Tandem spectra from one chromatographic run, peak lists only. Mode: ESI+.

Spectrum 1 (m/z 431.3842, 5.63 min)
342.9622 84
312.3728 110
243.8198 999
228.1428 215
227.0041 42
226.1515 106
209.2064 123
198.1031 62
191.2058 78
181.1856 51
175.2171 72
173.1253 304
163.1336 130
131.0540 65

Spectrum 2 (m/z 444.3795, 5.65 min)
427.1175 216
426.3088 82
412.2798 54
409.3070 66
376.7789 44
311.2172 999

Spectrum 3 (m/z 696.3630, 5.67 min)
679.7142 234
679.1142 987
678.3612 195
660.2728 44
636.4777 222
628.4982 170
627.9355 559
619.9091 52
577.6190 304
556.1818 49
535.0437 126
531.1818 52
483.2727 44
436.1818 57
423.3108 428
414.0000 65
398.2727 59
397.2437 364
395.3636 47
367.2304 97
338.8182 43
309.2265 999

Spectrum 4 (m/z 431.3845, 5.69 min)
362.7243 199
343.0493 88
243.9366 999
243.2156 206
228.1331 314
227.0161 70
226.1739 114
209.1552 111
208.0863 60
198.1442 71
193.2100 42
191.1112 87
175.0062 75
173.1167 354
149.1220 59

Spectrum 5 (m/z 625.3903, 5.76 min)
556.8992 44
464.3615 158
463.2713 164
440.2829 999
439.3647 153
328.3852 61
327.2495 77

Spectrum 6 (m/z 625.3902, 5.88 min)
464.3440 155
463.3108 116
440.3824 999
439.2903 143
327.2765 71

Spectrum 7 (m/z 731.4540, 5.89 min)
714.2970 999
713.2834 872
696.3076 43
662.7189 236
504.3696 56
475.6871 45
441.4682 85
396.8161 50

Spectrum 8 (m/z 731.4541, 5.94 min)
714.2307 684
713.2168 999
685.3634 47
673.4885 84
670.2920 96
662.5914 73
626.4033 46
595.1425 125
517.1787 48
504.2731 52
503.4604 71
493.3670 50
343.1711 96
283.1964 71
265.2834 45

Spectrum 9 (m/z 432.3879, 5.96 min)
415.0567 72
387.0771 164
386.3521 129
344.0747 99
244.9550 999
244.2525 469
243.7404 875
229.1304 340
228.0750 347
227.0749 184
226.2159 107
210.1250 127
209.1272 139
193.2294 84
191.1621 76
182.2095 110
176.1260 105
175.1104 177
174.0990 365
164.1682 145
163.2101 123
107.1142 69

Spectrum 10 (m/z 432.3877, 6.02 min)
415.1627 120
387.3408 84
386.7902 192
272.9755 68
244.8965 999
244.1180 605
229.1281 347
228.0664 356
227.1270 176
226.2231 102
211.0987 58
209.2149 138
198.2314 79
194.1572 60
193.2086 49
192.2076 53
181.2292 89
176.1546 70
175.0658 185
174.1115 297
173.1877 250
164.1653 93

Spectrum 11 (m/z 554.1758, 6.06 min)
537.1679 999
536.3171 151
535.3522 383
370.8414 87
327.2686 104

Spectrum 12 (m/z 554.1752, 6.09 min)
537.1830 999
536.1270 56
535.4285 271
486.0753 54
371.0489 125
327.2290 53
311.0687 46
184.1651 66

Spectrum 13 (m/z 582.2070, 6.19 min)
565.1577 116
519.0763 71
370.8835 999
355.1284 179
223.0513 58

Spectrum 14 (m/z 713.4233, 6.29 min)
668.5920 104
666.9532 76
644.9568 301
605.5455 62
577.0909 43
552.6984 386
551.4485 196
530.8182 44
480.9517 87
440.1699 404
439.3489 999
283.1818 53
275.2813 175

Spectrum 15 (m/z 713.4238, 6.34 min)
695.6864 55
645.9012 93
644.8407 159
635.1899 114
576.7708 47
551.3838 317
440.3240 187
439.3942 999

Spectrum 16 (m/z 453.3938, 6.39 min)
435.2784 173
395.2516 628
384.9761 88
367.2918 362
327.2830 41
316.9484 149
197.0169 855
183.0180 999
179.1058 107
165.1086 97
140.9983 48
109.1454 599

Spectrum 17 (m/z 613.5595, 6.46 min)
596.3940 363
595.7457 261
578.5936 500
544.8534 257
528.0503 69
476.9757 181
463.4063 70
462.8374 141
452.7776 68
358.1340 999
357.0440 633
356.1200 779
355.0666 566
340.1857 154
338.9964 79
313.1888 88
304.3224 60
284.1869 97
283.0659 140
282.1068 113
268.9669 137
221.0509 68

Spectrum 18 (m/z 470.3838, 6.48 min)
453.1439 118
452.0312 41
435.3858 83
425.1665 999
424.6593 381
407.1082 272
401.8432 481
385.2868 43
343.0103 105
325.3177 458
309.0911 60
266.0046 47
188.0854 50
169.0488 212

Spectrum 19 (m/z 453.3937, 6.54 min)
435.2555 144
397.1907 57
395.1863 428
384.9042 110
367.2805 363
341.2000 54
327.3379 47
316.9296 132
239.0815 58
197.1720 969
195.2027 99
183.0554 999
165.1975 48
137.1569 69
123.1037 400
109.1465 816

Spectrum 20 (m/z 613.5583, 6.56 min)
596.0944 390
595.4382 419
578.4125 340
566.9555 83
544.8532 292
530.2308 71
505.1331 58
477.0699 426
466.1270 70
423.8597 70
367.1380 60
358.0306 691
357.0166 999
356.0559 559
355.0457 151
342.4121 99
341.3532 89
340.2676 165
314.1443 69
313.2151 112
268.2251 55
229.1415 57

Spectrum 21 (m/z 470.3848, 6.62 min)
453.1258 352
452.0446 138
425.0518 999
408.0890 46
407.3563 63
402.8777 65
342.6790 74
325.2821 319
169.0957 173
151.1048 502

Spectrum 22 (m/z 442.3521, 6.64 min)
425.1277 999
424.1865 211
407.2513 151
397.1340 44
374.0681 56
325.3001 270
299.1780 64
271.1448 52
257.2211 60
169.0755 210
151.1179 251

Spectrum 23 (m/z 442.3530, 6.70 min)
425.1786 999
424.1142 189
407.2145 183
397.2128 63
396.0897 124
379.2936 58
373.7640 116
325.3616 174
314.2076 60
299.1373 74
269.1076 41
239.1468 51
169.1597 79
151.1737 188

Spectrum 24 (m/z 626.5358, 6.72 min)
609.1909 116
465.3156 999
441.3514 192
439.3689 101
355.4014 51
327.1873 266

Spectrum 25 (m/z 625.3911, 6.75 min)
464.3787 141
463.2889 94
440.3035 999
439.3212 163
425.2398 49
327.2973 49
186.1457 56
185.1524 77
184.0710 134

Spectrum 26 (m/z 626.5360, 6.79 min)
609.3022 104
465.2496 999
441.3654 268
440.4342 49
439.2569 79
355.2801 52
353.3123 62
327.3080 248

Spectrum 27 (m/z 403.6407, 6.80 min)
385.4073 495
359.3130 85
335.9820 409
334.8907 999
328.8995 167
311.3245 76
303.1367 79
284.2706 109
275.7322 132
267.0792 351
239.2320 84
237.2198 173
227.0463 62
213.0909 41
190.0425 362

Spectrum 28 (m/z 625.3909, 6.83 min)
464.3216 130
463.3455 148
440.2660 999
439.3282 138
425.2727 80
328.2153 44
327.2515 59
186.1138 80
185.1068 65
184.1548 155

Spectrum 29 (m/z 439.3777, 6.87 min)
421.0788 46
383.1270 45
370.7885 80
353.3288 53
302.9692 155
239.1608 59
183.0780 999

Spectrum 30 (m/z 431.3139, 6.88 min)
417.4155 68
414.3103 69
373.0432 41
362.7132 999
343.0273 649
342.0457 44
341.0427 145
294.8517 126
226.9983 141
216.9826 46
175.0777 112

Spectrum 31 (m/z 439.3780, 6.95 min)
370.8829 89
302.9308 116
239.2311 57
183.0105 999
165.0279 72
127.1239 53
123.1252 126
109.1282 533

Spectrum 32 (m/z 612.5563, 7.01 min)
595.2501 235
577.4122 106
493.5120 53
372.9826 60
356.9789 999
355.9681 362
354.9579 480
339.2395 109
313.2423 157
283.1563 80
280.8989 45
221.0299 57

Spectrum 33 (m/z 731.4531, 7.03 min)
723.0000 48
713.9535 187
687.1315 307
683.7739 108
674.0428 129
672.5847 98
662.7134 999
659.8716 98
624.4343 725
602.6770 96
594.7303 438
477.4900 104
442.2727 41
199.1818 49

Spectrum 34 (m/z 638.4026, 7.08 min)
580.1212 307
453.3293 999
439.3391 135
365.3252 50
341.2777 115
184.0716 73

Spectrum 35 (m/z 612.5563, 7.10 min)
595.5419 107
594.6848 140
577.4732 165
544.7838 60
356.9754 999
355.9776 241
354.9667 472
341.2744 72
339.3312 141
313.2594 211
282.0636 54
269.2181 100
223.1400 54

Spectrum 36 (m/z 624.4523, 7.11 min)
607.4677 49
581.2483 140
463.3240 366
439.2689 398
424.1352 370
359.0898 146
327.1772 165
186.1531 222
185.0368 391
184.0541 999
167.9794 79

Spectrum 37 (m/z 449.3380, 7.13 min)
432.9560 113
431.1870 41
403.0216 80
391.0845 43
380.7983 259
367.1322 66
312.8929 175
244.9865 40
236.0173 999
193.1074 182
159.1794 55

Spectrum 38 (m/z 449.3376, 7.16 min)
433.0508 264
431.9064 55
431.1736 285
402.8084 50
380.8589 267
363.8893 73
343.1089 69
313.2073 95
296.2092 87
239.2209 64
236.0438 999
235.1381 42
193.1467 175

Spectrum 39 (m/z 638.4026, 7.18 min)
621.1899 72
603.4101 55
580.0682 529
453.3089 999
439.3987 271
367.3099 66
365.2598 75
341.3037 151
339.3468 61
198.1434 62
185.1279 60
184.1027 168

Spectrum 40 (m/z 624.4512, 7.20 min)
581.2816 77
463.2735 318
439.3761 130
424.1180 296
359.0930 135
327.1540 123
186.0281 242
185.0551 366
184.0493 999
168.0825 63

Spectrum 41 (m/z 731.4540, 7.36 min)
714.3198 158
687.4036 135
667.8109 110
663.3961 158
662.7762 58
646.0616 122
624.3951 999
305.2252 51

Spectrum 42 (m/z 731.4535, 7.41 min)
687.3527 221
663.2933 346
662.5508 194
624.4321 999
623.7665 121
617.5455 50
612.3636 46
596.4545 50
594.9490 134
580.5076 197
536.9091 48
532.2718 174
503.7273 48
475.1463 155
447.3224 421
329.0379 111
306.0909 58
208.1818 46

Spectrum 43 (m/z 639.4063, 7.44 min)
581.0818 109
454.3226 999
453.3103 168
440.3795 52
185.0867 50
184.0985 93

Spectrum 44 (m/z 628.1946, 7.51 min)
610.6541 108
595.4448 54
583.4984 50
467.3562 278
466.2571 999
465.3183 292
439.2694 92
438.0868 53
370.9892 87
356.2740 53
355.1792 421
341.2364 64
328.3150 199
327.3171 92

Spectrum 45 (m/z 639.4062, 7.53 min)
581.1964 151
580.4908 56
454.2794 999
453.3876 147
440.3228 76
341.2591 47
186.1405 52
185.1808 79
184.1423 112

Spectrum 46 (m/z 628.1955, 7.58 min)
610.8580 64
610.1600 276
591.5173 47
467.4412 307
466.4072 999
465.7239 59
465.1254 167
439.3132 62
428.1785 58
371.0864 153
355.1120 384
354.2831 42
328.2536 195
327.2875 145
311.3096 66
223.0546 48

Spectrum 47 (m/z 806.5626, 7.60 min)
788.3643 999
746.2338 41
738.3647 47
704.3393 111
670.7255 69
669.3259 150
482.1068 163
464.3141 544
446.4598 63
264.3126 215

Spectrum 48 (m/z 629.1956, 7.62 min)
611.4366 180
593.5435 64
467.3306 999
466.4548 102
465.5484 49
453.4315 69
439.3849 273
356.1975 68
355.1745 878
327.2733 138

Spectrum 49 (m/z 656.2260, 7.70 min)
638.3840 108
592.9813 81
592.4656 129
494.5012 108
481.3516 47
467.2587 152
465.5107 57
444.9507 448
429.0442 65
383.2548 271
371.0276 999
370.3474 156
356.4319 73
354.9539 692
281.1843 128
266.9682 102
223.1322 390
207.0993 270

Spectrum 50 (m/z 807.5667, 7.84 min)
789.4036 999
773.7386 50
738.9059 133
671.3825 57
483.0554 186
465.6664 109
465.1649 129
464.3362 42

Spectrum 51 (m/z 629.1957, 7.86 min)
611.4030 202
467.3256 999
466.3567 66
453.3522 44
439.4580 303
373.3424 102
356.4158 77
355.2649 943
330.1432 54
327.2142 191
184.0694 72

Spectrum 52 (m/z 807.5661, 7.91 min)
789.3881 999
738.6887 210
712.6766 46
627.4984 44
465.3450 176
464.2103 69
264.2276 76

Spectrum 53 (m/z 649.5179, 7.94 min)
631.4483 40
581.0240 42
186.1115 183
185.0745 259
184.0977 999

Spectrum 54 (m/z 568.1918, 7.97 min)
551.5949 62
550.5188 104
539.8569 41
523.3198 48
518.9493 999
518.2628 181
499.9025 92
481.2306 78
431.7861 202
414.9120 65
370.8105 584
312.2715 68
311.1689 160
283.1369 51
268.9487 42
255.2342 47
223.2176 49

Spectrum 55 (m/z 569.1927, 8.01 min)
551.6362 82
551.0504 95
550.4655 129
549.2223 42
533.2227 153
523.1726 78
519.9318 999
519.0032 78
505.3652 82
503.9482 43
500.9138 410
432.8237 148
376.0026 96
371.9794 402
371.0830 122
355.9209 99
354.9783 63
313.1641 350
297.1408 55
295.2291 199
294.3216 42

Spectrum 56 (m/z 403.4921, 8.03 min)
386.2033 208
385.2520 334
367.2285 46
356.9999 121
342.9124 139
340.7694 51
335.9778 141
334.8941 999
328.9841 189
328.1336 48
327.1451 151
319.1879 153
318.0860 110
267.0066 201
249.1374 41
231.1695 44
227.1285 49
205.2345 49
190.0971 90
175.0513 64

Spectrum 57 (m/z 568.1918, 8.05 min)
550.3591 185
518.7738 999
502.9266 76
499.8198 51
370.9396 412

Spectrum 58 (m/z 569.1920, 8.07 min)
552.3980 49
551.3836 430
550.5524 287
532.5303 52
519.9553 999
519.2900 273
500.7596 564
432.8510 146
423.8520 48
421.1803 55
407.3677 71
372.0391 244
370.9314 234
368.3661 72
313.2740 67
295.2669 114
271.1440 40
269.1966 88
233.8208 60
205.1278 174

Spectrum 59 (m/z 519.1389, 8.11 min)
502.8598 349
474.1687 239
473.1632 999
280.9879 587

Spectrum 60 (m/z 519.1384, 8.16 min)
502.8682 320
474.2635 145
473.1555 999
298.6717 57
280.9582 492

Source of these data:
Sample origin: Mus musculus
Acquired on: LTQ-FT Thermo Scientific
Study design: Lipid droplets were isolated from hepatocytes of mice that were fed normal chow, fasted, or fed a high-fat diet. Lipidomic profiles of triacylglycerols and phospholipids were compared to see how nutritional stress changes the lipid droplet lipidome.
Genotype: wild type
Material: hepatocyte lipid droplets
Treatment: fed normal chow diet
Method: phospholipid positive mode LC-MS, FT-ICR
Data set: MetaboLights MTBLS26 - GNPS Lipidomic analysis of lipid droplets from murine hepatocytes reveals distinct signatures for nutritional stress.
